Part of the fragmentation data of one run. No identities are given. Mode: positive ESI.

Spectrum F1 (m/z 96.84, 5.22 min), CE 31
-----
55.15=45.58
69.22=100.00
79.30=38.38
88.08=45.68
-----

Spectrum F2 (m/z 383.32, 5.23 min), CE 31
-----
115.19=5.76
145.66=5.76
148.28=7.31
150.60=8.17
173.23=8.73
219.04=8.80
224.91=6.54
239.11=12.87
253.90=3.52
258.92=3.98
263.88=8.79
267.99=8.73
291.28=20.12
292.91=64.21
293.98=25.27
296.06=12.45
297.22=7.39
308.01=4.27
311.21=48.46
319.70=18.21
324.04=22.14
326.15=9.48
327.24=42.24
333.00=5.48
336.05=17.74
337.22=12.24
338.13=4.64
350.33=32.15
351.25=19.35
351.93=7.42
353.60=11.47
362.45=11.77
364.51=85.74
365.23=71.44
383.36=100.00
-----

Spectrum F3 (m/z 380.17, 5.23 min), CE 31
-----
145.05=11.95
146.00=7.51
216.91=8.69
217.82=6.44
289.11=12.65
289.98=25.22
361.34=23.61
361.98=100.00
-----

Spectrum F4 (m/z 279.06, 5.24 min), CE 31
-----
149.11=46.29
204.78=100.00
-----

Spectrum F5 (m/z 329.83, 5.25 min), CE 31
-----
121.31=6.21
133.18=6.21
174.95=8.29
185.10=11.06
198.98=9.30
211.69=6.32
215.01=5.83
227.13=7.37
233.18=6.29
243.16=8.66
251.00=23.72
252.99=25.90
255.14=15.00
259.21=9.17
264.95=7.84
269.07=15.27
271.09=9.15
273.28=13.51
283.21=42.65
285.19=23.40
286.20=9.94
287.13=20.18
293.08=9.01
297.11=100.00
298.22=11.64
299.11=23.02
301.15=23.45
302.18=8.42
303.00=8.74
305.16=7.85
309.01=17.98
310.14=6.28
311.21=74.76
312.29=18.31
314.31=10.59
324.82=8.95
-----

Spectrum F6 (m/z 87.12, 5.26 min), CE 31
-----
55.15=100.00
57.19=10.02
69.09=76.51
-----

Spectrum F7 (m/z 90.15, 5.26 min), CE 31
-----
61.07=17.41
62.04=47.75
72.03=100.00
73.17=6.64
-----

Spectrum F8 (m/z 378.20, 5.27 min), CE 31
-----
145.03=30.42
216.72=18.46
288.91=38.38
360.33=10.64
360.95=100.00
-----

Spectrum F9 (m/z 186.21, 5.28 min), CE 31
-----
85.03=4.85
110.04=100.00
111.17=11.55
113.04=4.14
123.19=22.44
125.09=9.54
126.12=15.36
127.19=4.86
129.16=5.34
139.12=16.86
140.13=17.92
141.13=6.41
141.98=7.17
143.07=10.83
149.16=9.52
151.13=13.65
153.04=48.78
154.06=23.38
155.17=6.62
157.11=11.14
158.08=7.11
159.12=7.12
167.07=82.23
168.21=49.83
169.10=81.88
170.09=10.27
-----

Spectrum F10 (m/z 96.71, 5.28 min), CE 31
-----
55.14=100.00
57.13=17.66
68.20=9.39
69.02=74.71
79.15=92.92
-----

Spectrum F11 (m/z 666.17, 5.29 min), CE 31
-----
407.46=5.10
532.35=7.67
602.93=12.43
603.68=89.89
604.64=100.00
605.77=33.94
633.32=8.83
646.98=10.25
647.71=42.48
648.68=48.90
649.63=15.05
-----

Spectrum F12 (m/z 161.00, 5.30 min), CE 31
-----
117.09=11.80
128.17=15.65
129.03=100.00
142.05=5.86
142.97=10.10
-----

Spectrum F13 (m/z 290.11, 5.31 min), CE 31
-----
215.07=4.76
229.03=4.13
243.02=5.90
257.04=8.92
258.14=4.37
261.07=4.33
271.19=10.44
272.93=100.00
-----

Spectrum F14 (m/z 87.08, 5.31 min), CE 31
-----
55.10=100.00
57.20=11.74
69.16=77.78
-----

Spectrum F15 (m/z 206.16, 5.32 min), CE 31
-----
191.15=100.00
-----

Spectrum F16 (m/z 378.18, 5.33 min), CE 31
-----
144.83=22.52
197.15=25.78
209.04=19.92
214.87=9.70
216.73=9.77
219.01=22.58
223.06=18.93
265.15=15.01
277.87=9.98
288.89=25.71
305.26=10.27
308.20=27.95
310.21=10.19
317.61=11.32
319.05=14.31
320.74=11.72
321.36=57.18
322.47=11.49
331.10=51.27
332.09=9.96
333.23=25.83
334.18=12.66
335.38=12.28
345.12=100.00
346.13=33.03
347.13=23.08
348.25=13.46
349.13=13.57
350.17=9.85
351.06=16.70
357.47=13.89
359.20=46.34
360.71=86.91
362.72=20.50
364.09=12.05
378.35=44.73
-----

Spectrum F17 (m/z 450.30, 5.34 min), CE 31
-----
145.00=20.79
216.34=8.17
216.94=5.49
288.37=4.63
288.98=31.35
361.04=7.49
432.91=100.00
-----

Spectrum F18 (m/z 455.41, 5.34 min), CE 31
-----
175.24=4.34
203.05=4.90
273.25=5.61
291.41=9.32
292.85=14.25
297.76=8.90
301.23=9.72
305.28=11.08
308.50=5.14
338.43=6.34
383.69=7.45
390.13=4.59
398.56=6.86
409.03=13.15
412.80=9.98
422.53=21.36
423.14=18.90
424.63=8.70
431.67=11.35
436.95=100.00
438.04=14.51
440.05=7.87
445.57=31.25
455.50=53.03
-----

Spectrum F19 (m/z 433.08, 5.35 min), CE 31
-----
196.91=8.47
209.33=8.90
222.53=9.30
258.75=7.34
288.50=7.09
306.21=8.94
316.06=12.08
327.23=30.22
331.24=11.66
341.96=12.04
355.70=16.82
357.03=30.25
360.21=7.17
363.10=7.67
368.32=7.76
370.90=12.16
372.88=100.00
373.99=15.88
376.25=9.76
384.09=10.00
386.85=16.44
388.02=9.17
389.33=13.59
390.95=25.59
400.15=55.91
401.14=61.57
402.29=7.15
404.25=18.93
405.50=18.49
413.99=17.52
415.07=68.65
416.32=23.08
417.07=10.18
418.59=16.15
419.56=9.42
433.17=29.10
-----

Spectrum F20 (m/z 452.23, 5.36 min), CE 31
-----
145.05=10.52
146.01=4.50
216.30=4.50
216.98=4.34
217.67=4.58
288.87=11.88
289.91=22.20
361.84=5.94
433.32=15.98
434.05=100.00
435.12=10.75
-----

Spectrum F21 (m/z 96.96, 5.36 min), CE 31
-----
55.02=98.93
69.10=100.00
97.25=50.49
-----

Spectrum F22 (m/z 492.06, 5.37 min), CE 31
-----
210.14=12.56
232.08=10.02
236.47=14.23
271.18=11.49
281.08=10.49
287.25=9.73
289.32=15.38
311.22=14.42
349.38=13.07
361.20=12.21
379.12=12.00
381.35=53.71
387.61=12.94
391.42=13.26
404.56=11.93
419.40=10.83
421.52=11.99
427.08=43.48
430.91=34.57
432.22=19.76
433.05=19.82
444.74=27.27
445.64=18.62
446.97=21.52
448.74=12.96
452.32=10.74
458.70=48.73
459.37=57.62
460.21=17.55
461.24=17.48
473.20=59.86
474.32=100.00
475.23=43.07
481.78=30.79
483.16=37.74
490.40=17.71
-----

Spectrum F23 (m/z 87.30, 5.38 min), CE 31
-----
55.08=100.00
57.16=11.38
69.13=74.37
-----

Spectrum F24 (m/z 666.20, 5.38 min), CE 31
-----
252.10=4.59
295.48=4.30
310.55=4.09
353.31=4.40
381.44=4.68
391.39=5.22
424.88=5.89
465.50=4.66
485.31=4.02
486.40=4.51
552.36=12.32
553.22=27.10
554.18=4.65
581.14=7.74
603.63=15.91
604.75=14.04
605.54=10.53
607.57=7.02
608.46=20.76
609.38=100.00
610.46=7.73
620.27=5.08
621.22=9.16
632.74=6.36
633.55=7.84
634.61=13.66
635.56=11.79
647.38=39.40
648.46=27.69
-----

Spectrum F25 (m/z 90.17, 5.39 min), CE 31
-----
60.88=10.99
61.50=15.04
62.12=47.97
72.13=100.00
73.18=8.19
-----

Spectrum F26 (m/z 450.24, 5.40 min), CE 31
-----
144.53=5.06
145.17=15.60
216.80=13.12
288.37=6.71
288.98=31.52
361.05=6.34
432.90=100.00
-----

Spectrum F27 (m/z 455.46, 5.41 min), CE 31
-----
313.08=6.57
318.16=8.34
423.28=8.23
436.62=31.79
437.24=100.00
438.16=21.83
-----

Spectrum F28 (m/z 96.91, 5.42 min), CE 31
-----
55.20=100.00
55.88=7.61
68.06=16.78
69.11=42.60
79.32=11.23
97.03=30.25
-----

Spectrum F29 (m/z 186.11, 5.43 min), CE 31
-----
85.16=4.23
109.11=4.02
110.08=100.00
111.07=13.56
113.14=4.26
123.16=23.99
125.02=11.64
126.15=16.44
135.08=4.89
139.15=14.20
140.12=19.53
141.04=6.84
142.01=4.90
143.13=9.50
144.12=4.83
149.03=13.01
151.01=14.61
153.06=63.48
154.02=33.52
155.04=5.82
156.99=18.52
158.03=8.08
167.08=94.09
168.29=61.67
169.07=83.69
170.03=7.35
-----

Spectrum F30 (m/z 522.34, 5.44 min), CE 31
-----
216.71=11.33
288.89=46.48
360.36=4.64
360.98=8.78
433.01=9.75
504.96=100.00
-----

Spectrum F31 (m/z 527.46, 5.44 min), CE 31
-----
217.99=4.13
218.90=5.58
219.96=4.35
232.26=9.38
253.21=4.04
287.59=6.39
290.74=13.44
291.35=4.89
292.99=12.95
328.21=6.63
335.36=9.74
339.36=4.02
387.72=4.20
418.89=15.62
434.00=6.00
455.58=18.66
464.03=5.51
471.30=5.18
479.77=4.87
481.04=17.50
481.74=5.53
482.47=4.42
486.63=4.68
491.40=14.44
502.45=4.97
508.29=29.88
509.25=100.00
510.30=11.66
510.96=4.63
527.53=14.05
-----

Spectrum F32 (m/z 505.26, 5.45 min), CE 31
-----
163.13=22.56
225.15=33.91
271.94=29.59
288.16=23.74
289.42=37.62
296.32=24.85
299.27=17.33
309.80=23.88
321.32=20.09
358.41=29.20
364.25=28.42
392.20=17.79
412.73=52.39
418.28=22.96
422.76=24.40
431.93=16.69
435.49=22.55
443.44=28.15
447.50=62.11
461.37=50.39
462.48=39.55
471.21=17.66
472.87=65.67
473.74=100.00
474.57=59.13
475.26=29.54
476.48=19.90
477.19=38.23
486.39=61.47
487.30=91.31
488.32=29.44
489.16=17.32
490.19=36.84
493.30=81.74
494.97=37.67
505.44=41.63
-----

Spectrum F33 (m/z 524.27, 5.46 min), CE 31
-----
216.89=6.01
289.12=17.75
290.00=15.32
360.77=4.72
361.96=7.82
434.03=7.85
505.95=100.00
-----

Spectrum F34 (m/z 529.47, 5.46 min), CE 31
-----
193.93=14.75
265.18=14.19
281.16=37.61
303.97=5.02
317.40=48.63
356.51=6.23
358.38=42.59
363.43=44.91
388.36=43.22
391.32=27.16
394.04=68.48
397.22=11.52
403.38=5.01
411.16=13.74
428.36=8.10
447.06=6.81
455.15=34.34
456.30=51.67
457.49=19.28
466.83=26.41
471.29=18.87
478.33=8.04
481.99=15.51
483.26=5.62
496.37=28.60
510.31=67.18
511.28=100.00
512.04=14.11
517.80=11.02
529.54=38.23
-----

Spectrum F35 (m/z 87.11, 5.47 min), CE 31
-----
55.08=100.00
57.17=7.73
69.14=57.08
-----

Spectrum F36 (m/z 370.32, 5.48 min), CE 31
-----
133.25=4.61
135.13=12.56
147.15=14.18
149.23=7.95
161.12=17.05
163.21=4.35
175.25=10.12
177.23=4.15
179.15=5.05
189.18=13.84
201.22=4.44
203.18=14.26
205.17=4.79
215.28=11.29
217.24=6.16
219.25=4.93
229.20=9.12
233.31=13.15
243.27=34.30
247.26=7.28
257.25=12.28
258.56=4.07
259.26=11.46
261.21=37.84
273.35=9.25
287.31=9.59
313.30=6.68
335.28=14.49
353.18=100.00
-----

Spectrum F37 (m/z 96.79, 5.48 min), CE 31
-----
55.24=45.04
69.08=100.00
79.19=78.91
88.27=15.01
-----

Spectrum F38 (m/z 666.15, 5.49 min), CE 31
-----
221.21=13.78
251.50=9.74
272.30=13.15
294.15=9.13
309.02=11.10
340.29=9.66
379.43=10.22
469.96=10.14
471.47=21.35
472.27=10.18
485.52=16.86
503.34=18.87
529.16=9.48
532.92=9.79
544.10=12.21
545.16=24.39
552.29=25.29
553.30=23.25
581.92=12.66
590.61=14.33
598.93=8.42
604.06=35.74
604.92=37.38
605.64=12.50
608.30=17.08
609.23=90.58
629.38=66.70
630.48=26.51
633.44=37.72
634.59=35.16
635.28=10.62
645.07=9.18
646.77=12.10
647.41=100.00
648.28=42.41
649.20=11.38
-----

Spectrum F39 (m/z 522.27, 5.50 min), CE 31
-----
184.10=25.37
216.58=11.87
288.32=5.18
288.93=40.50
360.89=11.28
432.86=9.66
504.14=6.33
504.94=100.00
-----

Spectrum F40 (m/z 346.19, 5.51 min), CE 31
-----
285.10=6.54
311.31=20.18
313.08=15.64
329.05=100.00
-----

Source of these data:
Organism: Rattus norvegicus
Acquired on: Thermo Q Exactive Orbitrap
Run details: method: positive mode, reversed phase C18-PFP; material: brain tissue; chromatography: Reversed phase; ACE Excel 2 C18-PFP (100 x 2.1mm, 2um)
Project: Cocaine administration and withdrawal
